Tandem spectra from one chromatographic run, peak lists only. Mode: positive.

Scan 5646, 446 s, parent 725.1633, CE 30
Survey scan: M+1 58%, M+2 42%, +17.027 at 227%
- 299.0611 / 1.000
- 359.0274 / 0.422
- 167.0552 / 0.386
- 91.0577 / 0.366
- 73.0472 / 0.360
- 149.0447 / 0.280
- 239.0945 / 0.251
- 225.0424 / 0.195
- 344.9761 / 0.185
- 281.0503 / 0.122
- 355.0698 / 0.100
- 221.0840 / 0.084
- 285.0092 / 0.083
- 248.0891 / 0.062
- 699.2429 / 0.062
- 415.0363 / 0.062
- 114.0736 / 0.061
- 600.5903 / 0.058
- 193.2038 / 0.057
- 560.9449 / 0.051
- 503.0191 / 0.050
- 343.9611 / 0.049

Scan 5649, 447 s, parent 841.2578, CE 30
- 83.0608 / 1.000

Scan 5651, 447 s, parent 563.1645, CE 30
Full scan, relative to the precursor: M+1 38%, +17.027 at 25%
- 299.0609 / 1.000
- 91.0577 / 0.729
- 167.0551 / 0.705
- 73.0473 / 0.560
- 344.9756 / 0.533
- 69.0454 / 0.390
- 149.0450 / 0.366
- 223.0631 / 0.323
- 239.0942 / 0.270
- 361.2335 / 0.266
- 368.2353 / 0.236
- 93.9029 / 0.227
- 56.9660 / 0.222
- 281.3210 / 0.213
- 51.9112 / 0.213
- 76.9829 / 0.209

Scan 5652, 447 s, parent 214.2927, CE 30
- 191.0234 / 1.000
- 95.0617 / 0.151
- 83.1064 / 0.135
- 152.8410 / 0.125
- 75.0546 / 0.122
- 56.9143 / 0.117

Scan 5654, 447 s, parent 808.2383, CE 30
- 211.1710 / 1.000
- 211.1612 / 0.202
- 452.8688 / 0.120
- 511.0813 / 0.119
- 653.8657 / 0.118
- 511.4207 / 0.094
- 92.8834 / 0.093
- 258.7434 / 0.092
- 782.7416 / 0.091
- 603.7086 / 0.090
- 553.2459 / 0.090
- 628.0402 / 0.087
- 613.8190 / 0.086
- 56.9169 / 0.081

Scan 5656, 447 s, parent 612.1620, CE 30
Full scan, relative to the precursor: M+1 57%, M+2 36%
- 299.0611 / 1.000
- 223.0635 / 0.707
- 355.0694 / 0.542
- 285.0088 / 0.249
- 225.0425 / 0.244
- 281.0504 / 0.211
- 227.0217 / 0.198
- 385.9066 / 0.179
- 326.2812 / 0.165
- 422.0520 / 0.147
- 62.0477 / 0.138
- 140.1177 / 0.135

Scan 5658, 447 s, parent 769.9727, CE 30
- 700.9917 / 1.000
- 161.8701 / 0.688
- 200.2558 / 0.642
- 532.3996 / 0.602
- 231.7866 / 0.590
- 230.7684 / 0.586
- 641.9025 / 0.566
- 462.7429 / 0.565
- 261.8699 / 0.560
- 545.8917 / 0.554
- 145.1399 / 0.479
- 212.2474 / 0.477

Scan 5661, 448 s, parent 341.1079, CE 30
- 299.0610 / 1.000
- 281.0503 / 0.166
- 73.0473 / 0.031

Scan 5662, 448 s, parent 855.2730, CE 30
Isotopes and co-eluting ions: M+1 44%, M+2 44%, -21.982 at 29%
- 97.0763 / 1.000
- 179.8191 / 0.119
- 626.3765 / 0.113
- 549.0616 / 0.110
- 412.9569 / 0.106
- 384.9699 / 0.104
- 224.9260 / 0.100
- 410.0719 / 0.099
- 64.8901 / 0.099
- 103.9155 / 0.099

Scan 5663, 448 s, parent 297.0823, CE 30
- 211.9061 / 1.000
- 100.0761 / 0.329
- 211.8938 / 0.323
- 281.0510 / 0.275
- 283.0301 / 0.227
- 74.0673 / 0.146

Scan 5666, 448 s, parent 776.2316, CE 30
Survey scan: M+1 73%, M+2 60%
- 355.0689 / 1.000
- 73.0473 / 0.875
- 285.0089 / 0.558
- 299.0609 / 0.543
- 359.0274 / 0.495
- 223.0631 / 0.405
- 341.0168 / 0.286
- 281.0504 / 0.283
- 149.0446 / 0.276
- 91.0577 / 0.234
- 225.0423 / 0.130
- 266.9984 / 0.128
- 167.0549 / 0.096
- 211.9911 / 0.072
- 268.9773 / 0.059
- 221.0838 / 0.056
- 344.9754 / 0.049
- 429.0868 / 0.046
- 239.0941 / 0.034
- 415.0354 / 0.032

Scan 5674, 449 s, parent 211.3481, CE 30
- 128.0193 / 1.000
- 149.0598 / 0.714
- 147.0500 / 0.455
- 105.0337 / 0.398
- 110.0088 / 0.277
- 169.0344 / 0.259
- 61.9940 / 0.253
- 95.0859 / 0.240
- 58.0663 / 0.223
- 105.0035 / 0.216

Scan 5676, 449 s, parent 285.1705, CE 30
- 268.9776 / 1.000
- 212.8066 / 0.869
- 97.0764 / 0.667
- 189.1019 / 0.557
- 243.0833 / 0.331
- 212.7942 / 0.260
- 225.0426 / 0.232
- 270.9573 / 0.162
- 220.8967 / 0.135

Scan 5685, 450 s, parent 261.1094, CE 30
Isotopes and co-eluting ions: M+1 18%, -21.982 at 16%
- 261.1091 / 1.000
- 211.9978 / 0.271
- 212.0106 / 0.135
- 62.9824 / 0.081
- 192.9392 / 0.048
- 53.0152 / 0.043
- 83.9169 / 0.042

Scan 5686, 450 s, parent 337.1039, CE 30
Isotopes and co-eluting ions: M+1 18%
- 337.1046 / 1.000
- 201.2223 / 0.140
- 128.1716 / 0.139
- 56.0828 / 0.139
- 72.9468 / 0.137
- 145.1005 / 0.128
- 132.9174 / 0.128

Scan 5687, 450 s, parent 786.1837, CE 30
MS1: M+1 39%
- 212.0101 / 1.000
- 212.0235 / 0.279
- 786.1817 / 0.255
- 658.1501 / 0.195
- 588.8886 / 0.179
- 195.9549 / 0.173
- 205.8583 / 0.169
- 536.0528 / 0.161
- 354.0680 / 0.161
- 509.3031 / 0.151
- 162.0001 / 0.146

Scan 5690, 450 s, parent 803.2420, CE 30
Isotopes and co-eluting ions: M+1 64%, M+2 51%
- 80.9762 / 1.000
- 546.6600 / 0.976
- 61.9154 / 0.938
- 305.3097 / 0.923
- 114.9513 / 0.854
- 83.9505 / 0.844

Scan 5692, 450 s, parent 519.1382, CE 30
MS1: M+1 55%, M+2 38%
- 299.0610 / 1.000
- 167.0552 / 0.422
- 149.0446 / 0.295
- 91.0577 / 0.253
- 344.9755 / 0.252
- 73.0473 / 0.226
- 281.0507 / 0.155
- 239.0947 / 0.123
- 359.0281 / 0.081
- 223.0632 / 0.064
- 415.0366 / 0.045
- 150.8887 / 0.040
- 382.9594 / 0.039
- 83.9053 / 0.037
- 110.0636 / 0.036
- 221.0835 / 0.035
- 225.0427 / 0.035
- 66.0564 / 0.033

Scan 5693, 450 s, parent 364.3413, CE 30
- 211.1127 / 1.000
- 211.1256 / 0.774
- 151.0963 / 0.312
- 89.0603 / 0.296
- 243.9228 / 0.179
- 117.9718 / 0.176
- 119.9317 / 0.157
- 60.9780 / 0.155
- 50.9434 / 0.154
- 126.8542 / 0.153
- 114.1235 / 0.149

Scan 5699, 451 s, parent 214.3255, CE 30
- 191.0237 / 1.000
- 159.0134 / 0.145
- 80.0591 / 0.141

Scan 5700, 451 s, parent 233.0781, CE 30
- 213.9559 / 1.000
- 233.0779 / 0.847
- 213.9703 / 0.670
- 156.0057 / 0.289
- 210.0874 / 0.275
- 71.9497 / 0.255
- 52.9504 / 0.252

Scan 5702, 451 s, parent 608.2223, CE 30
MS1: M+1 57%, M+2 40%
- 225.0423 / 1.000
- 210.0912 / 0.562
- 210.1041 / 0.502
- 277.1101 / 0.397
- 355.0681 / 0.341
- 299.0608 / 0.244
- 227.0214 / 0.148
- 89.0599 / 0.093
- 91.0576 / 0.093
- 73.0473 / 0.086
- 285.0091 / 0.084
- 302.2267 / 0.083
- 301.3088 / 0.080
- 577.1463 / 0.071
- 471.9228 / 0.070
- 62.9054 / 0.069
- 112.0104 / 0.067
- 223.0626 / 0.065
- 162.9158 / 0.060

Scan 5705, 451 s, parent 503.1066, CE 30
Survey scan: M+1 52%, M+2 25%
- 299.0611 / 1.000
- 167.0551 / 0.678
- 149.0447 / 0.378
- 91.0577 / 0.334
- 344.9757 / 0.288
- 73.0473 / 0.251
- 281.0506 / 0.196
- 239.0944 / 0.173
- 359.0278 / 0.113
- 415.0356 / 0.049
- 221.0842 / 0.046
- 190.0714 / 0.034
- 326.9664 / 0.030

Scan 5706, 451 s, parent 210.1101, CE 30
- 168.0762 / 1.000
- 77.9308 / 0.194
- 83.0802 / 0.193
- 111.0625 / 0.181
- 57.8919 / 0.177
- 132.9322 / 0.166

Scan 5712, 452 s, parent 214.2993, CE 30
- 191.0234 / 1.000
- 161.9123 / 0.273
- 129.9938 / 0.193
- 64.0776 / 0.186
- 154.1216 / 0.185
- 165.8753 / 0.184

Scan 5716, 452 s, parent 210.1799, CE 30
- 168.0765 / 1.000
- 57.0789 / 0.373
- 57.9175 / 0.362
- 188.8388 / 0.337
- 87.0445 / 0.321
- 59.0498 / 0.317
- 185.9527 / 0.316
- 53.0581 / 0.309

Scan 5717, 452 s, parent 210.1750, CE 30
- 168.0765 / 1.000
- 170.1229 / 0.170
- 62.9691 / 0.151
- 64.9482 / 0.150

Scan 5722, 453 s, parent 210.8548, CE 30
- 149.0595 / 1.000
- 128.0193 / 0.824
- 147.0502 / 0.684
- 110.0090 / 0.354
- 105.0335 / 0.292
- 146.0295 / 0.241
- 123.0806 / 0.227

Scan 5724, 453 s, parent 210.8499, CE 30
- 149.0594 / 1.000
- 128.0191 / 0.873
- 170.0658 / 0.343
- 110.0087 / 0.302
- 147.0498 / 0.290
- 194.2301 / 0.234
- 86.9931 / 0.227
- 145.9562 / 0.223
- 173.1194 / 0.218
- 161.9218 / 0.214
- 64.0123 / 0.188

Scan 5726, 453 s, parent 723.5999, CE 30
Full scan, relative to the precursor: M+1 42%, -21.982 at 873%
- 723.5992 / 1.000
- 699.0908 / 0.049
- 182.8330 / 0.037
- 699.0330 / 0.037
- 351.2204 / 0.030
- 69.0957 / 0.029
- 288.2111 / 0.029
- 131.1749 / 0.028

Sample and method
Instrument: Thermo Q Exactive HF-X Orbitrap
Method: reversed phase C30, polarity switching
Run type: pooled QC
Sample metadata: sample source: Plasma VLDL Fraction; chromatography: Reversed phase; Thermo Accucore C30 (150 x 2.1 mm, 2.6 µm); material: Blood (plasma)
Dataset: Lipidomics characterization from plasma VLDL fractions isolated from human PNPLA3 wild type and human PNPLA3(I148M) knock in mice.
